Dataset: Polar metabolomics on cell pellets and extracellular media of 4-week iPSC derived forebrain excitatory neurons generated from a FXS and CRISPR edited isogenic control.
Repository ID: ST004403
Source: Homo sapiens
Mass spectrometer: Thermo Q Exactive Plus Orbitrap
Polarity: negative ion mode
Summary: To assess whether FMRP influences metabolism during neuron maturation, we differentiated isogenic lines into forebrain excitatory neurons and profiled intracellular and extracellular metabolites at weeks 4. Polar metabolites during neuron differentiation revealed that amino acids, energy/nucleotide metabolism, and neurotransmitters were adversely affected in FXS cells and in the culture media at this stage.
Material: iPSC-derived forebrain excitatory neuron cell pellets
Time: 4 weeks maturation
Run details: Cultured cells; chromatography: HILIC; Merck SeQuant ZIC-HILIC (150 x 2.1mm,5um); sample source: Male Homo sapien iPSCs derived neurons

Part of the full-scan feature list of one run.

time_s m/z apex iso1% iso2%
318 200.093 2.3e5 - -
318 204.089 2.0e5 - -
318 94.003 1.9e5 - -
318 216.089 1.9e5 - -
318 184.062 1.8e5 - -
318 130.081 1.7e5 - -
318 114.018 1.6e5 - -
318 119.024 1.6e5 - -
318 178.061 1.6e5 - -
318 164.046 1.5e5 - -
318 150.030 1.5e5 - -
318 158.071 1.3e5 - -
318 203.093 1.2e5 - -
318 104.024 1.2e5 - -
318 211.073 1.1e5 - -
318 191.093 1.1e5 - -
318 137.046 1.1e5 - -
318 243.100 8.8e4 - -
318 94.040 7.1e4 - -
318 125.071 6.0e4 - -
318 252.100 5.8e4 - -
320 162.066 4.1e5 - -
320 189.078 3.9e5 - -
320 196.063 3.5e5 - -
320 177.077 3.2e5 - -
320 202.073 3.0e5 - -
320 133.040 2.6e5 - -
320 158.046 2.3e5 - -
320 201.078 2.1e5 - -
320 161.082 2.1e5 - -
320 237.065 2.1e5 - -
320 228.089 1.8e5 - -
320 225.089 1.8e5 - -
320 122.071 1.4e5 - -
320 165.077 1.4e5 - -
320 236.970 1.1e5 - -
320 135.019 9.6e4 - -
320 255.100 9.5e4 - -
320 158.126 9.2e4 - -
320 176.046 8.9e4 - -
320 149.071 7.9e4 - -
320 251.105 6.6e4 - -
320 98.035 6.6e4 - -
320 100.003 6.5e4 - -
321 197.069 3.9e5 - -
321 185.118 6.7e4 - -
322 152.082 4.4e5 - -
322 164.115 7.0e4 - -
324 237.118 3.2e5 - -
324 393.153 2.6e5 - -
324 79.953 1.7e5 - -
324 227.107 1.0e5 - -
324 267.073 7.9e4 - -
324 195.984 7.2e4 - -
324 237.049 6.5e4 - -
324 107.060 5.7e4 - -
325 237.057 2.2e5 - -
325 114.018 1.1e5 - -
327 148.043 4.3e5 - -
327 237.206 2.6e5 - -
327 106.980 1.2e5 - -
327 238.107 8.7e4 - -
327 678.307 7.4e4 - -
328 130.039 3.1e5 - -
328 130.076 1.3e5 - -
328 434.203 9.6e4 - -
328 155.009 7.6e4 - -
328 237.107 4.4e5 - -
328 236.974 3.1e5 - -
330 131.035 4.2e5 - -
330 130.101 1.5e5 - -
330 130.071 1.1e5 - -
330 97.044 9.3e4 - -
330 93.970 9.1e4 - -
330 151.050 7.4e4 - -
330 230.104 6.9e4 - -
330 166.061 5.9e4 - -
331 132.090 3.3e5 - -
331 126.904 2.8e5 - -
331 130.133 1.7e5 - -
331 299.092 1.6e5 - -
331 176.056 1.1e5 - -
331 130.070 1.0e5 - -
331 455.182 8.8e4 - -
331 240.084 7.2e4 - -
333 236.974 3.2e5 - -
333 275.048 1.0e5 - -
334 131.083 3.3e5 - -
334 237.048 8.8e4 - -
334 99.044 6.3e4 - -
334 237.140 6.1e4 - -
335 237.064 4.2e5 - -
335 237.072 3.3e5 - -
335 235.075 2.0e5 - -
335 237.132 1.2e5 - -
335 213.186 8.9e4 - -
335 72.008 7.3e4 - -
335 141.066 6.8e4 - -
335 192.066 5.8e4 - -
335 237.118 1.9e5 - -
335 228.205 6.2e4 - -
337 116.071 4.2e5 - -
337 131.035 4.1e5 - -
337 75.007 3.7e5 - -
337 159.067 3.6e5 - -
337 80.964 3.2e5 - -
337 237.210 2.8e5 - -
337 108.019 2.7e5 - -
337 177.077 2.1e5 - -
337 139.050 1.8e5 - -
337 172.062 1.8e5 - -
337 108.055 1.8e5 - -
337 133.040 1.7e5 - -
337 119.034 1.6e5 - -
337 116.024 1.3e5 - -
337 152.045 1.1e5 - -
337 236.969 9.8e4 - -
337 225.089 9.4e4 - -
337 178.061 8.7e4 - -
337 125.023 7.3e4 - -
337 115.029 6.6e4 - -
338 128.071 1.7e5 - -
338 238.107 8.8e4 - -
339 79.956 1.2e5 - -
339 203.092 9.1e4 - -
339 131.070 6.3e4 - -
340 228.089 7.0e4 - -
341 448.180 1.6e5 25 -
341 106.980 1.3e5 - -
341 425.172 1.0e5 - -
341 757.254 8.4e4 - -
341 735.270 8.3e4 - -
341 185.111 7.5e4 - -
341 513.147 1.8e5 - -
341 427.103 1.4e5 - -
341 441.166 1.4e5 - -
341 384.145 9.9e4 - -
342 130.092 2.9e5 - -
342 116.049 2.8e5 - -
342 100.039 2.1e5 - -
342 173.082 1.7e5 - -
342 202.073 1.5e5 - -
342 375.135 1.5e5 - -
342 114.018 1.4e5 - -
342 184.062 1.4e5 - -
342 96.008 1.4e5 - -
342 126.019 1.4e5 - -
342 127.050 1.2e5 - -
342 166.061 1.2e5 - -
342 150.030 1.1e5 - -
342 164.082 1.1e5 - -
342 156.056 9.8e4 - -
342 165.077 9.4e4 - -
342 110.043 8.6e4 - -
342 162.078 8.3e4 - -
342 158.046 8.2e4 - -
342 135.066 8.0e4 - -
342 140.045 7.8e4 - -
342 160.062 7.7e4 - -
342 230.104 6.9e4 - -
342 97.028 5.5e4 - -
344 130.040 3.6e5 - -
344 458.201 1.5e5 29 -
344 154.086 1.1e5 - -
344 133.059 9.2e4 - -
344 151.050 8.1e4 - -
344 335.069 7.2e4 - -
344 183.067 6.9e4 - -
344 117.054 6.7e4 - -
344 82.945 5.6e4 - -
344 429.119 4.0e5 18 -
344 419.043 1.1e5 21 -
344 525.224 7.7e4 - -
345 130.082 1.7e5 - -
345 152.001 1.1e5 - -
345 142.065 1.0e5 - -
345 135.030 9.8e4 - -
345 138.019 5.9e4 - -
345 555.198 7.0e4 - -
347 154.057 2.1e5 - -
347 144.029 1.7e5 - -
347 676.179 1.4e5 23 -
347 204.079 9.1e4 - -
347 151.039 6.9e4 - -
347 485.146 6.6e4 - -
348 463.164 4.0e5 21 -
348 489.035 2.9e5 22 16
348 187.072 2.6e5 - -
348 124.990 2.5e5 - -
348 158.060 1.9e5 - -
348 104.034 1.0e5 - -
349 130.092 1.4e5 - -
349 84.044 1.1e5 - -
349 322.069 1.1e5 - -
349 176.002 6.8e4 - -
349 162.055 6.7e4 - -
349 414.171 5.8e4 19 -
350 429.154 1.6e5 - -
351 131.035 4.5e5 - -
351 225.064 4.2e5 12 -
